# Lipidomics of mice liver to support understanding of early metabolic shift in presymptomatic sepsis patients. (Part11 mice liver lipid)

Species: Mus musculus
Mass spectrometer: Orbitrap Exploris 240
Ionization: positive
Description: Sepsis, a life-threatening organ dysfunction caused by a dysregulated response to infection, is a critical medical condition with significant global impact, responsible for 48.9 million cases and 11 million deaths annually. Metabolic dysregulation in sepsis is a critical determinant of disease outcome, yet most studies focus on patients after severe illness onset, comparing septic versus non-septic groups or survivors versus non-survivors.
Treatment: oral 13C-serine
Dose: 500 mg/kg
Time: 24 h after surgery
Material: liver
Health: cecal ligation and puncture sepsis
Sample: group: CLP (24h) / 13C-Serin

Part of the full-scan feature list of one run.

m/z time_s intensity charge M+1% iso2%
410.762 378 6.9e5 - - -
700.505 378 5.9e5 - - -
855.661 378 5.0e5 - - -
769.558 379 2.7e6 - - -
872.539 379 1.7e6 1 66 -
801.544 379 1.1e6 2 77 -
890.576 379 1.0e6 1 58 -
801.163 379 8.2e5 - - -
889.526 379 6.6e5 - - -
1218.831 379 5.8e5 2 142 -
869.533 379 5.7e5 1 68 -
1193.329 379 5.5e5 - - -
778.536 379 4.5e5 - - -
870.035 379 3.0e5 2 131 -
750.507 379 1.2e6 - - -
934.513 379 9.8e5 1 59 -
729.121 379 6.6e5 1 64 51
1184.840 379 6.3e5 - - -
803.160 379 5.5e5 - - -
868.527 379 5.1e5 - - -
902.520 379 4.9e5 1 86 -
745.554 379 3.4e5 - - -
698.500 380 3.9e6 1 48 -
754.562 380 2.8e6 1 43 -
912.196 380 2.7e6 1 84 92
819.170 380 2.2e6 1 68 62
866.523 380 2.1e6 - - -
805.050 380 1.2e6 - - -
726.530 380 6.3e5 - - -
740.547 380 4.8e5 - - -
681.471 380 3.8e5 - - -
770.562 381 1.0e6 - - -
224.128 381 9.8e5 - - -
938.533 381 8.9e5 1 48 39
787.585 381 7.5e5 - - -
840.625 381 7.1e5 1 58 -
857.127 381 5.8e5 1 62 67
831.573 381 5.6e5 - - -
843.154 381 5.6e5 - - -
842.155 381 5.1e5 - - -
966.529 381 5.0e5 - - -
802.165 381 4.8e5 - - -
411.264 381 4.5e5 - - -
823.534 381 4.5e5 - - -
856.490 381 3.9e5 - - -
864.229 381 2.2e6 1 84 69
941.230 381 8.9e5 1 75 51
862.507 381 7.2e5 1 46 65
968.262 381 6.2e5 1 81 78
482.405 381 2.8e5 - - -
940.230 382 9.2e5 - - -
841.154 382 3.9e5 - - -
873.182 382 3.3e5 1 46 -
987.215 383 8.9e5 1 92 44
986.214 383 8.2e5 - - -
891.279 383 3.9e5 - - -
714.507 384 2.2e6 1 53 17
1014.246 384 3.2e5 1 98 -
654.247 385 1.2e6 1 64 46
450.431 386 3.3e5 1 38 -
522.151 386 5.5e5 1 41 30
788.231 386 4.2e5 - - -
760.201 387 2.4e6 1 69 53
519.139 387 7.6e5 1 46 40
789.234 388 3.6e5 - - -
892.258 389 9.3e5 1 88 72
445.120 389 6.4e5 - - -
389.397 389 3.5e5 - - -
671.242 389 3.2e5 - - -
749.258 390 6.6e5 - - -
594.158 390 4.6e5 - - -
728.141 390 8.4e5 - - -
786.504 390 8.4e5 - - -
719.229 390 4.5e5 1 59 -
774.251 390 2.9e5 - - -
769.140 391 1.1e6 1 61 46
703.150 391 8.6e5 1 55 -
656.195 391 5.9e5 - - -
709.207 391 5.9e5 - - -
772.137 391 4.2e5 - - -
747.220 391 2.9e5 - - -
716.230 392 2.0e6 - - -
612.163 392 1.6e6 1 35 42
475.004 392 1.4e6 1 49 40
684.203 392 7.6e5 - - -
593.158 392 6.8e5 - - -
670.240 392 5.4e5 - - -
727.233 392 5.2e5 - - -
657.193 392 4.5e5 - - -
791.122 392 3.9e5 - - -
746.220 392 3.4e5 - - -
651.145 392 3.8e6 1 57 47
579.106 392 3.0e6 1 56 36
727.140 392 1.9e6 - - -
717.229 392 1.6e6 1 63 -
523.098 392 5.0e5 - - -
845.120 392 4.2e5 - - -
359.028 392 3.0e5 - - -
563.074 393 3.7e6 1 58 44
729.142 393 3.8e5 - - -
655.195 394 1.2e6 - - -
702.149 394 1.1e6 - - -
712.166 394 5.8e5 - - -
778.535 395 3.8e6 1 45 -
738.507 395 3.5e6 1 45 -
766.530 395 2.2e6 1 34 -
570.547 395 1.5e6 1 37 -
759.592 395 1.3e6 1 77 -
815.541 395 9.3e5 1 29 -
794.510 395 5.8e5 - - -
968.260 395 5.7e5 1 77 82
955.243 395 3.6e5 - - -
814.537 396 1.1e6 - - -
742.561 396 8.2e5 1 47 -
816.589 396 5.7e5 1 56 -
757.647 396 5.2e5 - - -
840.506 396 4.6e5 1 63 -
798.528 396 3.6e5 - - -
786.579 396 3.0e5 - - -
882.600 396 1.0e6 1 72 25
916.195 396 7.2e5 - - -
757.486 396 4.6e5 - - -
722.513 396 4.2e5 - - -
331.248 396 3.0e5 - - -
397.754 397 8.7e5 2 52 -
371.241 397 5.9e5 1 26 -
789.527 397 5.6e5 - - -
300.145 397 5.5e5 - - -
752.522 397 5.0e5 - - -
414.746 397 3.8e5 - - -
794.569 398 4.1e6 1 56 -
776.522 398 3.0e6 1 54 -
370.355 398 1.4e6 - - -
940.229 398 8.7e5 - - -
756.624 398 7.9e5 - - -
942.226 398 6.6e5 - - -
812.523 398 3.8e5 - - -
282.905 398 3.7e5 - - -
824.540 398 3.1e5 - - -
956.243 398 2.8e5 - - -
214.918 398 3.8e5 - - -
892.298 398 3.3e5 - - -
288.922 398 3.1e5 - - -
858.600 399 2.1e6 1 50 20
768.554 399 1.4e6 1 60 -
788.521 399 1.1e6 - - -
766.574 399 4.8e5 1 39 -
730.537 399 3.1e5 - - -
371.264 399 8.3e5 2 52 -
781.555 399 5.7e5 - - -
787.511 399 4.6e5 - - -
578.478 399 4.6e5 - - -
753.524 399 3.4e5 - - -
1000.268 400 1.1e6 1 99 110
986.215 400 6.2e5 1 82 74
943.227 400 4.2e5 - - -
941.230 401 7.3e5 - - -
910.219 401 4.4e5 - - -
954.243 401 4.0e5 - - -
800.581 401 2.9e5 - - -
725.557 402 3.8e6 1 48 23
990.523 402 7.1e5 - - -
892.534 402 4.8e5 - - -
1256.335 403 8.9e5 - - -
1254.831 403 2.0e6 - - -
896.538 403 1.3e6 1 78 -
1229.329 404 3.2e6 - - -
859.538 404 1.1e6 - - -
202.147 404 6.8e5 - - -
203.086 405 4.1e6 - - -
836.197 405 2.5e6 - - -
837.201 405 2.2e6 - - -
891.524 405 1.9e6 - - -
838.197 405 2.1e6 1 62 -
827.548 405 1.2e6 - - -
1270.318 405 1.2e6 2 99 -
1196.306 405 8.5e5 - - -
928.593 405 8.4e5 - - -
1220.339 406 4.0e6 2 122 -
201.646 406 3.4e6 - - -
1228.322 406 2.3e6 2 193 -
1229.828 406 2.2e6 1 56 -
1262.820 406 2.1e6 - - -
860.037 406 1.5e6 2 77 -
1095.402 406 1.0e6 - - -
1241.811 406 8.8e5 - - -
1231.332 407 3.2e6 2 145 -
890.523 407 2.9e6 - - -
201.639 407 2.2e6 - - -
640.231 407 1.3e6 - - -
762.504 407 1.3e6 - - -
227.449 407 9.9e5 - - -
422.762 407 2.5e6 2 53 -
1271.813 407 1.2e6 - - -
201.768 407 8.7e5 - - -
817.557 408 3.3e6 2 108 -
827.050 408 2.0e6 - - -
1230.331 408 1.7e6 - - -
829.054 409 2.5e6 1 39 -
1222.344 409 1.7e6 - - -
847.535 409 1.3e6 - - -
910.218 409 1.5e6 1 63 -
1263.321 409 1.3e6 - - -
879.656 409 7.9e5 - - -
965.543 410 2.9e6 - - -
863.053 410 1.9e6 - - -
780.554 410 1.3e6 - - -
1254.328 411 1.1e6 - - -
868.029 411 7.1e5 - - -
959.514 411 5.0e5 - - -
912.197 411 3.4e6 - - -
913.197 411 3.2e6 1 85 55
846.531 411 2.6e6 - - -
1255.332 411 2.1e6 - - -
896.539 411 1.9e6 1 68 -
962.529 411 1.4e6 1 49 -
880.494 411 4.3e5 - - -
914.532 411 3.7e5 - - -
888.513 412 4.7e5 - - -
941.229 413 1.0e6 1 65 -
968.259 413 9.4e5 - - -
812.323 413 9.1e5 1 70 55
1164.136 413 6.7e5 - - -
864.624 413 5.6e5 - - -
1167.135 413 4.9e5 1 51 -
935.125 413 3.4e5 - - -
940.228 413 1.0e6 - - -
956.245 413 3.1e5 - - -
730.245 414 3.0e5 - - -
1166.135 415 6.3e5 - - -
777.584 415 4.3e5 - - -
954.245 415 3.6e5 - - -
760.200 415 1.1e6 1 78 55
776.579 417 5.4e5 - - -
1014.247 417 3.0e5 - - -
986.216 417 1.2e6 1 94 92
1000.267 417 6.4e5 1 98 78
839.052 417 4.6e5 - - -
1044.278 417 3.7e5 - - -
1004.264 417 2.9e5 - - -
1016.247 417 2.9e5 - - -
1076.285 418 4.4e5 1 66 -
939.543 418 4.2e5 1 48 -
988.548 418 5.2e5 1 77 -
890.638 418 4.9e5 - - -
852.062 418 4.8e5 2 60 -
912.523 418 4.3e5 - - -
208.150 418 3.7e5 - - -
760.629 418 3.4e5 1 73 -
870.541 419 3.7e6 1 57 26
1074.288 419 3.8e5 - - -
874.491 419 3.7e5 1 50 -
1042.279 419 3.5e5 1 99 -
985.530 419 3.4e5 - - -
1293.856 419 2.9e5 2 95 -
764.522 420 1.3e6 1 48 -
922.556 420 7.7e5 1 62 -
858.527 420 7.4e5 1 61 -
790.538 420 5.2e5 1 52 -
435.770 420 5.0e5 2 71 -
855.070 420 4.9e5 - - -
1016.540 420 4.2e5 - - -
916.537 420 1.0e6 1 62 -
500.749 420 3.1e5 - - -
686.219 421 1.5e6 1 65 55
984.526 421 5.0e5 - - -
1015.247 421 3.4e5 - - -
891.640 421 3.3e5 - - -
792.591 422 1.1e6 1 47 -
878.285 422 7.1e5 1 71 -
752.522 422 3.3e5 1 61 -
714.507 422 9.3e5 1 44 -
858.601 422 7.4e5 1 73 -
906.315 422 4.4e5 1 88 -
729.589 422 4.1e5 1 52 -
778.230 423 8.9e5 - - -
880.285 424 4.2e5 - - -
300.145 424 4.6e5 - - -
282.905 426 3.9e5 - - -
804.265 426 3.7e5 1 71 -
388.394 427 9.4e5 - - -
297.083 427 3.2e5 - - -
762.507 428 3.8e5 - - -
749.215 428 2.9e5 - - -
745.192 428 8.2e5 - - -
771.274 428 7.7e5 - - -
355.070 428 7.1e5 - - -
429.089 428 7.0e5 1 46 26
359.029 428 5.6e5 1 27 -
758.277 428 5.4e5 - - -
371.101 428 5.4e5 - - -
288.922 428 3.1e5 - - -
667.176 429 3.6e6 1 54 41
800.322 429 2.7e6 1 77 57
765.192 429 8.5e5 1 63 61
445.120 429 4.9e5 1 48 -
214.918 429 3.2e5 - - -
786.310 430 1.9e6 1 76 62
818.277 430 4.3e5 - - -
761.201 430 2.9e6 1 67 36
790.248 430 2.1e6 - - -
785.284 430 7.4e5 - - -
864.232 430 7.2e5 1 78 83
759.278 430 3.4e5 - - -
760.200 431 3.4e6 - - -
791.248 431 1.8e6 1 73 -
836.199 431 1.5e6 1 70 -
925.515 431 1.1e6 1 49 -
371.240 431 5.7e5 - - -
908.315 431 3.8e5 - - -
816.265 431 3.3e5 - - -
236.168 431 3.3e5 - - -
468.389 431 3.0e5 - - -
792.553 432 2.8e6 - - -
754.535 432 1.5e6 1 54 -
224.128 432 9.3e5 - - -
839.198 432 4.5e5 - - -
931.527 432 3.5e5 - - -
510.488 432 3.5e5 - - -
805.050 433 9.4e5 - - -
793.561 434 3.2e6 2 62 -
909.545 434 2.7e6 1 57 -
796.583 434 1.3e6 - - -
539.164 434 1.2e6 - - -
787.586 436 2.5e6 - - -
930.609 436 2.1e6 - - -
931.610 436 2.0e6 1 79 -
740.522 437 2.2e6 1 38 -
801.544 437 1.7e6 2 130 -
1184.322 437 1.5e6 - - -
1174.782 437 1.3e6 - - -
227.449 437 1.3e6 - - -
793.518 437 1.2e6 - - -
1183.799 438 1.7e6 - - -
838.616 438 1.5e6 - - -
623.502 439 2.0e6 - - -
410.762 439 1.4e6 - - -
792.519 440 2.2e6 2 98 -
802.474 440 1.7e6 - - -
411.264 440 1.2e6 - - -
837.609 440 2.1e6 - - -
794.562 440 2.1e6 - - -
1185.348 440 1.9e6 - - -
818.569 440 1.6e6 1 47 -
768.587 440 7.9e5 - - -
1184.313 440 6.9e5 - - -
802.549 441 1.0e6 - - -
866.525 441 1.5e6 - - -
805.051 441 1.1e6 - - -
855.660 441 9.2e5 - - -
704.524 441 8.8e5 - - -
807.072 442 4.8e5 - - -
1218.833 442 4.2e5 - - -
817.559 443 6.2e5 2 94 -
872.539 444 8.0e5 1 64 -
938.533 444 6.7e5 - - -
889.525 444 6.6e5 1 45 -
388.394 445 9.9e5 - - -
828.553 445 4.3e5 - - -
554.478 445 4.2e5 - - -
559.432 445 3.4e5 - - -
809.667 445 7.3e5 - - -
834.499 445 3.8e5 - - -
586.439 445 3.2e5 - - -
806.028 446 4.2e5 - - -
906.315 446 4.2e5 - - -
964.549 446 3.6e5 - - -
856.580 446 3.3e5 - - -
789.233 447 6.0e5 - - -
898.552 447 4.5e5 - - -
896.472 447 3.4e5 - - -
894.277 447 3.8e6 1 76 61
689.217 447 6.0e5 - - -
371.240 447 4.2e5 - - -
915.543 447 3.9e5 - - -
846.541 448 3.5e6 1 60 -
857.184 448 1.9e6 - - -
873.160 448 1.9e6 1 83 83
858.184 448 1.7e6 - - -
859.184 448 1.6e6 1 51 24
878.243 448 1.3e6 1 70 -
828.490 448 8.5e5 - - -
865.231 448 6.6e5 - - -
893.542 448 5.3e5 - - -
842.567 448 3.7e5 - - -
304.300 448 2.9e5 - - -
816.262 449 3.6e6 - - -
817.264 449 3.2e6 1 66 32
705.591 449 2.7e6 1 50 -
836.608 449 1.1e6 - - -
836.199 450 3.8e6 1 80 74
798.532 450 1.2e6 - - -
848.546 450 1.2e6 - - -
577.519 450 1.1e6 - - -
766.562 451 2.8e6 - - -
686.219 451 2.4e6 1 66 -
794.552 451 1.4e6 - - -
815.554 452 3.0e6 1 43 -
842.522 452 2.6e6 - - -
700.575 453 2.3e6 - - -
